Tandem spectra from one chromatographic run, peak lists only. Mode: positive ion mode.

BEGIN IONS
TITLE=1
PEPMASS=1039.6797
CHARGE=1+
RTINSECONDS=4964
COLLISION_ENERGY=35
520.3962 100
502.4290 35
521.3606 18
623.3580 8
534.3927 7
503.5731 7
END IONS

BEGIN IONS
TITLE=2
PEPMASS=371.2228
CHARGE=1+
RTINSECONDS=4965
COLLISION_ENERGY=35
353.2574 100
165.0221 22
255.1278 14
355.2163 12
191.0686 11
149.0716 11
271.2570 10
151.0294 9
253.1898 9
297.2122 9
205.0688 7
203.1127 7
132.9679 6
335.2303 6
229.2648 5
269.2201 5
245.0493 5
END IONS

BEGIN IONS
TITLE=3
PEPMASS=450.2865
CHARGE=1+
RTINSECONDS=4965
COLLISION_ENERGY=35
433.2445 100
279.7592 13
431.4682 10
365.3255 7
318.2500 6
392.4295 5
389.3776 5
271.0675 4
415.7490 4
END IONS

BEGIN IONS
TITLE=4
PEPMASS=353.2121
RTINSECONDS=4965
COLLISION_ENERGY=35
255.1758 100
203.1632 65
335.2229 65
269.1605 42
253.1368 34
191.1351 26
271.2093 24
148.9931 23
297.1353 20
163.0408 19
151.0009 13
215.1466 10
225.1722 8
311.1812 7
293.3439 7
146.9911 6
295.3568 6
161.0709 6
279.2295 6
285.2326 6
307.1962 5
325.2012 5
229.0270 5
217.1877 5
334.1694 5
173.0145 5
273.1505 4
257.1288 4
END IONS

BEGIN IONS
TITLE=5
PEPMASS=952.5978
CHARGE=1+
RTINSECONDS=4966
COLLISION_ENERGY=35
698.3262 100
681.6796 86
271.0611 61
936.9590 60
540.0594 55
END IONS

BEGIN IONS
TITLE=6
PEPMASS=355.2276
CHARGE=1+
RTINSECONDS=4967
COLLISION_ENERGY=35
149.0255 100
257.1534 67
337.2075 52
191.0646 14
205.0945 11
299.1551 10
255.2320 7
271.0902 5
231.1862 4
281.1779 4
END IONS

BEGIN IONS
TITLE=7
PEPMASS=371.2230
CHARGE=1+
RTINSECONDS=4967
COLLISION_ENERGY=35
353.2548 100
164.9868 16
271.1520 13
269.3012 8
355.0991 8
255.1459 6
297.1060 6
335.2852 5
203.0695 4
END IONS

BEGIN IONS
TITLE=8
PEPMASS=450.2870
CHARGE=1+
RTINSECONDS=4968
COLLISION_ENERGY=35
433.1880 100
432.3193 37
441.1295 13
437.8430 8
282.2695 8
365.3592 7
287.9481 5
387.4476 5
404.2005 5
END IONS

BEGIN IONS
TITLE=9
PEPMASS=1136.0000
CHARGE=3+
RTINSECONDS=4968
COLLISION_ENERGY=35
1050.6953 100
1283.0042 79
1458.5100 68
1364.3766 65
994.3218 42
1209.4733 33
1304.3625 33
866.7992 31
1051.3472 29
1440.6615 24
1459.5703 19
1407.8247 18
1417.5151 18
1038.6428 17
987.3552 15
822.1923 15
1488.4550 13
914.3250 12
1181.0452 11
1044.4497 10
1408.4680 10
1559.3716 10
923.2826 9
1032.4077 9
1210.4812 9
659.4236 9
820.5653 8
958.4913 8
END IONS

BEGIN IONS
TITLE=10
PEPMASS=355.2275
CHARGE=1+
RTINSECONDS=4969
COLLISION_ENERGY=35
149.0330 100
257.1263 61
337.2290 51
191.1440 12
205.0596 12
299.2604 8
255.2902 4
281.1887 4
231.0829 4
END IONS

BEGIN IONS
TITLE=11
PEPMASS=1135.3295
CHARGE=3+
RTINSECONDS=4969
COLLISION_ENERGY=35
1282.7609 100
1458.4396 78
1364.4313 59
958.8048 52
1488.4625 52
1050.8319 47
1209.3824 47
994.0796 45
1408.0426 44
1459.3301 38
1417.2163 36
1283.4188 33
1304.4971 28
1440.7605 27
1117.7755 23
1180.6165 23
866.6075 21
471.1064 21
987.2356 20
1044.2915 20
703.7256 18
923.6803 17
840.0322 16
1191.2321 14
1181.9080 14
822.2544 14
1673.6062 12
995.0634 12
END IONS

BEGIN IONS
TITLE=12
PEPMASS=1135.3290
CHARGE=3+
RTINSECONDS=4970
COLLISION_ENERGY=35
1044.4227 100
1459.2531 93
1117.7572 85
1458.6368 85
1515.5270 62
825.5854 54
1450.2671 40
1727.3357 36
1852.6384 34
1302.6101 33
1050.6108 30
1049.2935 27
816.0306 26
1051.3571 26
958.5891 24
1772.3479 24
1443.3726 24
994.7238 24
469.0966 23
776.1241 20
1532.2382 20
1161.0663 18
1415.3960 16
589.0862 16
1184.4678 16
1441.0006 14
1416.7018 14
END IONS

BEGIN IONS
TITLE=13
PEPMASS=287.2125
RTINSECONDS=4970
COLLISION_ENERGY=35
143.9885 100
203.0010 73
160.9943 54
270.2701 35
278.1005 9
202.1643 5
END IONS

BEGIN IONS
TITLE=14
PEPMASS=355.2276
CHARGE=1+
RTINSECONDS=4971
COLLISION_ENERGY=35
149.0120 100
257.2054 59
337.2004 52
191.0680 13
205.0455 10
299.1491 8
255.1815 6
END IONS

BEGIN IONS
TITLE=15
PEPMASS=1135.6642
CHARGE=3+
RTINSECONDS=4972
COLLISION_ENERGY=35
1209.1512 100
994.9788 55
1050.8875 50
1408.4276 49
1364.3378 48
1041.8688 47
1440.7064 46
1514.7007 37
1459.2211 36
1038.4561 36
1191.0068 35
958.6973 34
985.4814 33
1283.8732 31
1282.6663 29
1078.2559 26
959.3822 24
1987.3124 23
986.0977 22
1032.0397 22
1415.7029 20
972.5819 19
816.4377 19
1302.7831 19
1515.7568 18
876.8983 16
1180.9717 16
917.8577 13
END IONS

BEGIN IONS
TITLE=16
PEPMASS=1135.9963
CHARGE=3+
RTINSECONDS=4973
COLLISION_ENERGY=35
1282.8572 100
1458.4080 64
1517.0557 62
1209.4094 58
1180.8269 49
1050.7222 40
994.2662 39
1408.1744 39
958.8612 35
1364.4222 32
822.3142 31
1283.5651 30
1417.7172 27
1304.4131 25
1440.4579 18
1441.3838 16
1408.9225 16
1488.3832 14
959.8378 12
923.1775 11
985.3112 11
1051.3413 11
1123.6609 11
840.4612 11
1672.4830 10
994.9281 10
1303.4019 9
1117.7026 9
END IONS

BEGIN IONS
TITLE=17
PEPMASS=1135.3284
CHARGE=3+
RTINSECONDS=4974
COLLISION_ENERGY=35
1458.8055 100
994.4294 72
1283.4135 59
1050.9685 55
1364.6293 47
959.2057 35
1209.8806 34
822.2332 33
1282.7303 30
1408.4854 28
1304.4750 27
1417.3448 27
987.1552 25
1441.2765 25
1181.3914 20
1209.1509 20
1418.2577 16
866.7679 16
958.5636 16
1459.7626 14
1180.7407 14
1488.6169 11
1117.9507 11
840.0702 10
1305.3958 10
1038.5242 9
1559.5309 8
1365.4501 8
END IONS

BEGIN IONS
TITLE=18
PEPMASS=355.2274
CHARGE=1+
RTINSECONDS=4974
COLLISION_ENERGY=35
338.3636 100
258.1601 95
257.2746 60
148.9996 41
150.0979 31
337.3347 24
206.0415 11
191.1229 11
192.1022 11
328.3725 8
296.2623 8
314.1839 7
205.1533 6
327.3781 6
231.2757 5
255.0139 4
300.2089 4
END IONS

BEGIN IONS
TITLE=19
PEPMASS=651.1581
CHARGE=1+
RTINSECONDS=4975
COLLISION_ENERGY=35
271.0734 100
519.1929 53
433.1979 6
END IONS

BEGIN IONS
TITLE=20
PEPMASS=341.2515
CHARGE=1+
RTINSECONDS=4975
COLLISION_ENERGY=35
323.3469 100
247.2687 6
135.1227 5
121.0273 4
END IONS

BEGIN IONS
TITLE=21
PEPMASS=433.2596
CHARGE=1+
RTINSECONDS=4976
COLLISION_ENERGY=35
251.2013 100
271.2110 56
233.1874 47
269.2159 45
415.3567 39
215.1331 30
311.3193 17
414.6535 10
389.6983 6
418.3879 6
349.2283 6
166.9849 5
303.1771 5
242.8061 4
174.0869 4
263.1898 4
END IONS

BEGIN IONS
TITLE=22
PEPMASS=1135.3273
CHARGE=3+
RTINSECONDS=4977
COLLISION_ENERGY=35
1283.3083 100
1458.7194 73
958.9487 64
1209.6377 59
1051.1393 58
1364.5680 36
1488.5482 30
994.4767 29
1441.0980 25
1304.2449 25
1123.4791 23
822.3230 22
1417.4120 22
1407.9869 18
1418.4799 18
1459.7421 15
1107.5471 13
987.3636 12
1191.2776 11
471.2681 10
1489.5778 9
923.7729 7
1044.2646 7
995.4482 7
866.5093 7
1180.7002 7
867.3198 6
1038.1562 6
END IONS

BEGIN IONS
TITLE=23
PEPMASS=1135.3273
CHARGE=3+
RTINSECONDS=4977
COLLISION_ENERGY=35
1000.5688 100
1302.7357 96
1116.7708 87
588.3088 83
994.2344 76
1075.6674 71
659.5367 67
1505.8335 64
899.7206 58
1408.0320 57
1122.6738 55
949.8762 53
471.1250 50
490.3827 50
1048.4707 50
1511.6678 46
1210.5923 46
1443.0983 46
971.3687 46
1050.6343 42
1209.2258 42
774.6698 37
1415.3856 37
1364.3402 29
END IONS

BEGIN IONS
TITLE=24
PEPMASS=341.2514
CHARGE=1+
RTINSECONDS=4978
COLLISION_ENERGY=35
323.3245 100
135.0350 6
247.2648 5
120.9994 4
END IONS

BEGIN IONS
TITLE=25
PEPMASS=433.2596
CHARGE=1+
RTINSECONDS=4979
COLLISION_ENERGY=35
251.2352 100
271.0349 40
415.2227 38
269.0712 32
215.2041 24
233.1401 24
387.3539 7
424.3412 6
389.2970 5
402.3666 4
END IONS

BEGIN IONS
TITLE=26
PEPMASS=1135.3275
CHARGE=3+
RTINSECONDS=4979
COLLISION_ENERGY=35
1458.6801 100
1050.9060 59
1283.0571 37
994.5400 32
1209.3137 31
1181.0856 29
1210.0538 23
1417.6306 23
1364.7679 20
1488.3778 20
959.1659 19
1304.4409 19
1107.6614 15
987.5194 14
1051.7803 13
1191.4608 12
1408.1198 11
1305.4901 9
958.5410 9
822.2368 8
1440.9681 8
1449.8927 8
1418.4362 7
471.2359 7
1044.0902 7
923.7390 7
1559.5311 7
659.0935 6
END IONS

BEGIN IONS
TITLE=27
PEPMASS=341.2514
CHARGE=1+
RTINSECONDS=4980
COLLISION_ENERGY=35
323.2759 100
247.3060 6
END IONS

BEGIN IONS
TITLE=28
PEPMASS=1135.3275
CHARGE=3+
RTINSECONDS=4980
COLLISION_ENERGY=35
1407.9983 100
766.9149 39
1440.6039 32
904.4753 29
959.2280 28
639.2776 24
1106.7321 23
887.2727 20
1399.2745 19
1458.9635 19
970.2767 17
979.6556 17
1445.2939 16
471.3077 15
736.3978 15
1052.5227 15
1415.6144 15
1771.2001 15
972.7429 13
973.7133 13
968.8002 13
1181.0126 12
1853.0525 12
END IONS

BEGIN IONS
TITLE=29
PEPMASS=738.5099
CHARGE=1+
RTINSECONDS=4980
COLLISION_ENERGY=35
597.5624 100
END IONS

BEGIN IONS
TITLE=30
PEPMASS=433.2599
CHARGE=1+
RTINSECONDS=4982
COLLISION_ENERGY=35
251.1155 100
269.0374 45
271.0740 40
415.4750 19
233.1950 17
215.0924 15
146.9397 6
165.1243 4
END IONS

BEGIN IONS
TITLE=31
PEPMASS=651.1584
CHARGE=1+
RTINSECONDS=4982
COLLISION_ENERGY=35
271.1479 100
519.2289 68
565.2023 8
433.1736 5
END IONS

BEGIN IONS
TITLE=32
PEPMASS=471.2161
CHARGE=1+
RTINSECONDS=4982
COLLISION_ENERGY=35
430.2195 100
307.3142 66
217.9103 41
425.4903 12
453.4725 9
228.9918 8
447.7797 7
435.4506 6
412.0738 5
281.1763 5
457.3304 5
440.1062 4
439.2969 4
END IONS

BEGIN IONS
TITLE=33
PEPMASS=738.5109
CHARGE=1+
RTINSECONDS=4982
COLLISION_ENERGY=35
597.5092 100
END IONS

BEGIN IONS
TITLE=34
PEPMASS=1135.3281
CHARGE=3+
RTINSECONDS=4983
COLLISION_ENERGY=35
1116.8785 100
994.2871 50
982.5754 50
849.6477 49
1209.4397 49
1061.4536 49
1347.5427 47
1054.9799 28
743.5399 27
1047.2455 26
1436.9523 24
869.6201 24
1364.5377 24
1486.5901 22
949.6614 22
1557.5450 22
985.0574 19
1123.1366 17
1080.1899 15
END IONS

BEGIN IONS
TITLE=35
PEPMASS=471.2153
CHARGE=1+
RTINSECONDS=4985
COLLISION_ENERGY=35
307.2722 100
430.1146 83
217.9391 47
448.2914 29
453.3936 14
410.9986 12
452.4695 11
462.5199 10
401.2607 7
295.2914 6
335.1987 5
415.6591 5
359.3603 5
215.0101 4
END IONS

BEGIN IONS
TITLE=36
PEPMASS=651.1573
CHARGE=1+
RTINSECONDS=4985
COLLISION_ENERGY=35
271.1548 100
519.1422 68
475.2461 5
END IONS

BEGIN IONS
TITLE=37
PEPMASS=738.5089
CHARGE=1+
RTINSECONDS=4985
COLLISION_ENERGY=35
597.5703 100
END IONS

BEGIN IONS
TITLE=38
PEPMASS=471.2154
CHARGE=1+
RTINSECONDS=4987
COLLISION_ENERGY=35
307.3245 100
430.2413 48
217.9693 31
453.1989 15
415.3899 9
451.4182 6
425.1984 6
176.9865 6
458.4902 5
END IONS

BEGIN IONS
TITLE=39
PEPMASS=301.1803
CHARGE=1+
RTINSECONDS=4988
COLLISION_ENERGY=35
286.1457 100
241.1671 96
283.3081 22
287.1293 19
269.2695 19
245.1989 16
259.0558 10
282.7062 5
273.1837 5
188.9889 4
END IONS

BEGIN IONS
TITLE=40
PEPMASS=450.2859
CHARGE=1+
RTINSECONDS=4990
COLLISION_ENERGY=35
431.4669 100
355.4018 45
182.0474 33
217.1319 31
239.0922 28
207.0444 23
END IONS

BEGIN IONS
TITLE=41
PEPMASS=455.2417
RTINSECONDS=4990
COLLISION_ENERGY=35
436.2108 100
313.3393 68
291.2864 67
437.2578 21
314.3424 14
393.3734 4
END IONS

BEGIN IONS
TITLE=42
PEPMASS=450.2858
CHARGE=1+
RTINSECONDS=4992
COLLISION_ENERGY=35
285.1876 100
211.1467 76
393.4499 62
431.8903 57
232.0722 56
400.0802 52
END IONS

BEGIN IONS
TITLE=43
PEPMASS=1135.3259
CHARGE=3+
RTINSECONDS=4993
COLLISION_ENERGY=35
1441.1210 100
1459.1224 91
1209.2664 80
961.1523 75
994.3954 40
977.5123 39
1107.1548 37
985.5695 33
1282.9646 33
1441.8810 31
588.2476 29
1063.9421 25
1038.4606 25
472.2964 23
973.7159 23
1032.4734 22
1050.7654 20
1407.9860 20
1496.2081 20
1487.3776 20
1302.6874 18
1304.4082 18
1459.8202 18
1415.4954 17
END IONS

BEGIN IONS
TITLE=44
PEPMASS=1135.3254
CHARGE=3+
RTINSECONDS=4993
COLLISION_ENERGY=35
1458.8766 100
1282.7150 98
1458.1737 83
1180.8767 54
994.2461 49
1050.7451 48
1364.4659 45
1209.3431 38
1417.4149 33
1440.3243 31
1408.0870 30
822.2582 29
1044.4348 26
958.6907 24
1283.6345 22
1559.1981 20
1005.1072 16
1415.8339 16
959.3870 16
1459.7485 14
840.0464 14
985.2583 13
1284.3337 12
1181.5707 11
1304.3419 11
1773.6696 10
1107.6289 10
716.2634 10
END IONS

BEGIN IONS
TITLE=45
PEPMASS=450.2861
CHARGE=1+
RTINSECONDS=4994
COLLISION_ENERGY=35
407.8255 100
432.4267 75
407.1935 59
279.7093 54
421.6535 54
433.0291 50
403.3445 27
409.1404 21
END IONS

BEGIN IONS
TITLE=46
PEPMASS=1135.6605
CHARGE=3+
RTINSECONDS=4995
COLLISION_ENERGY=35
1051.1987 100
1458.7156 99
1282.5754 73
1038.2949 69
1053.2671 54
657.7890 53
994.6919 52
1408.2396 48
1515.4559 43
1540.1766 41
1123.1115 37
923.5773 37
1412.8645 33
958.8612 32
588.5913 30
840.3466 30
982.5249 30
1056.5994 30
822.0979 28
1364.9594 28
1180.6624 26
1368.1945 26
1123.8107 26
820.0355 23
1449.7845 21
467.6570 21
1558.6942 21
375.9488 21
END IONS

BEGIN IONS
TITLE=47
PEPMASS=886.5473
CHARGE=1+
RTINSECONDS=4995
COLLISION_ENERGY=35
867.8717 100
454.1795 90
802.6382 77
449.3824 71
868.4846 66
811.6054 47
714.8072 46
247.1286 40
734.7415 34
600.2302 34
END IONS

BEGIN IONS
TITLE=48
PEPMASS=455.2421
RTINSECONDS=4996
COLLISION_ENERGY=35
436.1653 100
313.3394 68
291.3058 26
393.2798 4
END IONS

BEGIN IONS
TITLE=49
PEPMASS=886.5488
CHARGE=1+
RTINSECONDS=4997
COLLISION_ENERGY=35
718.0280 100
662.5333 97
827.4214 80
867.7153 77
616.3576 72
728.3105 52
839.7855 38
719.5473 38
453.9256 35
436.1358 35
756.7560 29
742.1450 28
807.8172 28
840.8148 28
397.0917 25
END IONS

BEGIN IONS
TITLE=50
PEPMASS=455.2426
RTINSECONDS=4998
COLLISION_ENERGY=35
436.2037 100
313.3492 66
291.2898 19
393.2868 4
END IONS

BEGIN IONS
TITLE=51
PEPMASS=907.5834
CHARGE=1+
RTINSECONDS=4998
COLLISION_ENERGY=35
454.1902 100
888.7690 49
661.5425 14
889.5175 10
773.2423 9
678.8828 8
576.3112 7
351.2208 7
864.2023 7
653.6349 6
706.6407 6
754.2981 6
565.8007 5
436.4436 5
END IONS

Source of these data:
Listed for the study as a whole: Petroselinum crispum, blank sample
Mass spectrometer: LTQ-FT (Thermo Fisher Scientific)
This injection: cultivar: Paramount; organism: Petroselinum crispum; tissue: shoot
Data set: LC-MS analysis of parsley
